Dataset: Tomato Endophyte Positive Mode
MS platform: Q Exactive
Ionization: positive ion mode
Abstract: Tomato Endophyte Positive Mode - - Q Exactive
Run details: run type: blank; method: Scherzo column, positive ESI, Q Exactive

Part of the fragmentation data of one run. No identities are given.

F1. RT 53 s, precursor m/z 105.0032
mass,Rel. Int.
105.0032,100
93.0367,1
93.0113,2
86.9927,16
77.0086,1

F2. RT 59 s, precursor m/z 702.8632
mass,Rel. Int.
430.9127,8
362.9263,27
294.9387,6
226.9516,100
158.9641,58
90.9766,78

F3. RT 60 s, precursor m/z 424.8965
mass,Rel. Int.
288.9214,42
220.9347,51
90.9766,100

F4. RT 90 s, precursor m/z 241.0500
mass,Rel. Int.
241.0505,10
230.9937,4
229.0141,21
227.0348,100
208.9563,2

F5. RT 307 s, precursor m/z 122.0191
mass,Rel. Int.
122.0192,100
120.0237,2
116.9661,9
105.0698,1
104.0083,2
103.9555,1
99.0033,4
97.0076,34
95.0493,1
94.0652,1
80.9452,1
79.0544,1
78.9972,4

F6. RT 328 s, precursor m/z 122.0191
mass,Rel. Int.
122.0192,100
120.0235,1
116.9661,9
105.0696,1
104.0085,2
103.9555,2
99.0033,4
97.0076,32
94.0651,2
80.9453,1
79.0544,1
78.9972,4

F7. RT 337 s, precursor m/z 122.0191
mass,Rel. Int.
122.0192,100
120.0235,2
116.9661,9
105.0698,1
104.0087,2
103.9556,2
99.0032,4
97.0076,34
95.0491,1
94.0652,2
80.9451,1
78.9972,4

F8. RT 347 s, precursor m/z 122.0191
mass,Rel. Int.
122.0192,100
120.0235,2
116.9662,9
105.0698,1
105.0335,1
104.0086,1
103.9555,1
99.0033,4
97.0076,34
94.0650,2
80.9452,1
78.9972,5

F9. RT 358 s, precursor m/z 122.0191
mass,Rel. Int.
122.0192,100
120.0235,2
116.9661,9
105.0699,1
104.0087,1
103.9555,1
99.0031,3
97.0076,34
95.0490,1
94.0651,1
80.9449,1
80.9302,1
79.0544,1
78.9972,4

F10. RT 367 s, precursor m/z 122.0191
mass,Rel. Int.
122.0193,100
120.0240,2
116.9661,8
105.0700,1
104.0087,1
103.9555,1
99.0032,4
98.9408,1
97.0076,33
94.0649,2
80.9304,1
78.9972,5

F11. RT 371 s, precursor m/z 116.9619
mass,Rel. Int.
111.9565,74
99.0443,3
98.9846,3
98.9614,7
97.0079,3
94.9438,3
94.0411,2
94.0363,5
93.9460,81
93.0367,18
92.9483,5
80.9449,4
76.9331,4
75.9356,100
75.0264,4
74.9377,6
73.0286,3
71.0495,5
70.0654,3

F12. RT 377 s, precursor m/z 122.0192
mass,Rel. Int.
122.0192,100
120.0238,2
116.9662,9
105.0700,2
104.0084,2
103.9555,1
99.0033,4
98.9409,1
97.0076,35
95.0493,1
94.0651,1
80.9452,1
80.9303,2
79.0545,1
78.9972,4

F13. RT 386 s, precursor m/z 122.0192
mass,Rel. Int.
122.0192,100
120.0239,2
116.9662,8
105.0699,1
104.0087,2
103.9556,1
99.0032,4
98.9407,1
97.0076,33
94.0652,1
80.9303,1
79.0544,1
78.9972,5

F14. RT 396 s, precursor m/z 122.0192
mass,Rel. Int.
122.0192,100
120.0237,2
116.9662,9
105.0699,2
105.0334,1
104.0087,1
103.9556,1
99.0033,4
97.0076,32
94.0651,1
80.9303,1
79.0545,1
78.9972,4

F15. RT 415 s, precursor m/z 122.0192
mass,Rel. Int.
122.0192,100
120.0234,2
116.9661,11
105.0698,1
104.0084,2
103.9556,1
99.0033,4
97.0076,36
94.0651,1
88.0232,1
80.9451,1
79.0545,1
79.0179,2
78.9972,5

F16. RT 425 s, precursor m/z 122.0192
mass,Rel. Int.
122.0192,100
120.0239,2
116.9662,11
105.0700,1
104.0085,2
103.9557,1
99.0032,5
97.0076,31
94.0652,1
80.9451,1
78.9971,4

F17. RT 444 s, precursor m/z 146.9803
mass,Rel. Int.
146.9811,7
124.0149,4
123.9644,100
119.0492,18
105.9540,8
91.0542,10

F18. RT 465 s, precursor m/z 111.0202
mass,Rel. Int.
106.0148,3
97.0095,73
89.0018,2
88.0043,100
83.0604,2
83.0492,4
79.0179,4

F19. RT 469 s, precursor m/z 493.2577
mass,Rel. Int.
493.2574,55
432.2049,100
414.1955,8
386.2013,4
294.1697,26
276.1588,7
266.1748,5
219.1016,3
191.1073,6
163.1115,5
153.1148,4
96.9954,7

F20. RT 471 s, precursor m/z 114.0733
mass,Rel. Int.
108.9583,29
96.0807,4
93.0366,3
91.0574,100
90.9477,65
86.0601,5
79.0544,5
73.0471,22
72.9374,88
71.0294,18

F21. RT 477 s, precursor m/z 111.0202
mass,Rel. Int.
106.0147,3
98.0069,2
97.0095,69
89.0018,2
88.0043,100
87.0042,2
83.0603,2
83.0492,4
79.0182,3

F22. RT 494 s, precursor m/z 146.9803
mass,Rel. Int.
146.9803,5
124.0149,4
123.9644,100
119.0491,18
105.9537,9
96.9952,4
91.0542,9

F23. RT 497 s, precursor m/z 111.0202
mass,Rel. Int.
106.0148,4
97.0095,67
89.0018,3
88.0042,100
87.0040,2
79.0179,3

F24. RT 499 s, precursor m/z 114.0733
mass,Rel. Int.
108.9583,11
93.0366,4
91.0574,100
90.9477,23
86.0601,5
73.0470,20
72.9374,32
71.0294,10

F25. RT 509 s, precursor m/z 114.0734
mass,Rel. Int.
114.0737,4
108.9583,9
93.0366,4
91.0574,100
90.9477,19
86.0601,3
79.0212,2
73.0471,20
72.9374,24
71.0294,11

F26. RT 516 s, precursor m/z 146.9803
mass,Rel. Int.
146.9805,5
124.0148,2
123.9644,100
119.0492,14
105.9538,7
91.0542,7

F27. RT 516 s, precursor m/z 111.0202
mass,Rel. Int.
106.0149,3
102.9563,2
97.0095,62
89.0019,3
88.0043,100
87.0041,2
79.0180,4

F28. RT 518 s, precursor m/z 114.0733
mass,Rel. Int.
114.0735,4
108.9583,7
93.0366,4
91.0573,100
90.9477,15
73.0470,21
72.9374,18
71.0294,9

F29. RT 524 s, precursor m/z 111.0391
mass,Rel. Int.
106.0148,4
98.0070,2
97.0095,61
89.0018,2
88.0043,100
87.0041,2
79.0180,3

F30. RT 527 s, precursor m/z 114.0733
mass,Rel. Int.
114.0735,4
108.9583,5
93.0367,4
91.0574,100
90.9477,11
79.0211,2
73.0471,21
72.9374,16
71.0294,10
